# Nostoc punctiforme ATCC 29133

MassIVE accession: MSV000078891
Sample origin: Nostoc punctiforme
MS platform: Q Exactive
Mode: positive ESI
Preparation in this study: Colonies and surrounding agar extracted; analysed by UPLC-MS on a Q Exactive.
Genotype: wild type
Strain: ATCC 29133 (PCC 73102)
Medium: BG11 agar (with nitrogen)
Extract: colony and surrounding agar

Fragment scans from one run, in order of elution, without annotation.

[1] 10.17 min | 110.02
87.0044; 100.00
79.0183; 14.36
97.0098; 13.42
96.0096; 12.34
56.9655; 12.15
88.0235; 11.18
88.0046; 10.55
86.0068; 4.94
77.9992; 4.90
67.0549; 4.42

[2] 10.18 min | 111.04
87.0044; 100.00
79.0183; 18.77
96.0096; 16.42
56.9655; 15.59
97.0099; 12.62
88.0046; 12.56
88.0235; 11.87
89.0023; 7.06
98.0075; 5.97
77.9992; 5.35
109.0761; 4.90
67.0549; 4.22

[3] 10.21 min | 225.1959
207.1851; 100.00
137.9707; 28.93
101.9501; 27.95
225.1955; 24.40
119.9604; 17.58
160.9865; 15.88
208.1885; 15.50
185.0782; 14.31
155.9827; 13.70
178.9972; 9.27
125.0709; 6.67
177.9560; 5.03

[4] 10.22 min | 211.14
168.0763; 100.00
211.1437; 20.48
150.0658; 13.82
169.0803; 9.14
86.0968; 7.24
70.0657; 4.28

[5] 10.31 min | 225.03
207.1849; 100.00
160.9865; 64.79
185.0779; 52.49
137.9707; 51.07
178.9971; 36.79
155.9821; 32.52
101.9500; 27.76
119.9603; 20.75
208.1882; 15.04
125.0707; 13.68
159.9686; 10.63
124.0867; 9.81
177.9561; 8.34
200.9716; 8.25
142.9760; 6.98
161.9692; 5.19
149.0230; 5.11
131.9740; 4.96

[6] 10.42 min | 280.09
149.0230; 100.00
262.0748; 46.17
234.0800; 19.15
182.0491; 16.20
150.0263; 11.31
263.0776; 7.04
99.0442; 4.06

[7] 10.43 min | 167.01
124.0869; 100.00
84.9601; 28.27
125.0708; 9.08
125.0904; 6.79
148.0865; 5.09

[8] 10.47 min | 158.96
157.0832; 100.00
128.9507; 13.76
55.9351; 8.08
146.9608; 7.06
135.9452; 5.89
132.0656; 4.99
72.0448; 4.98
59.0497; 4.43
111.0807; 4.26

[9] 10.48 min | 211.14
168.0764; 100.00
211.1438; 15.01
150.0659; 14.22
169.0802; 9.12
86.0968; 6.18

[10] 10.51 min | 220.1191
152.0564; 100.00
164.0563; 37.16
69.0705; 21.57
220.1188; 11.07
153.0609; 4.82

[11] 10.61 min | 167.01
124.0868; 100.00
84.9601; 26.27
125.0707; 9.50
125.0904; 7.04
148.0863; 4.59
165.1130; 4.37

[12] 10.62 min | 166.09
124.0868; 100.00
84.9600; 21.84
125.0708; 9.04
148.0865; 5.93
125.0903; 5.69
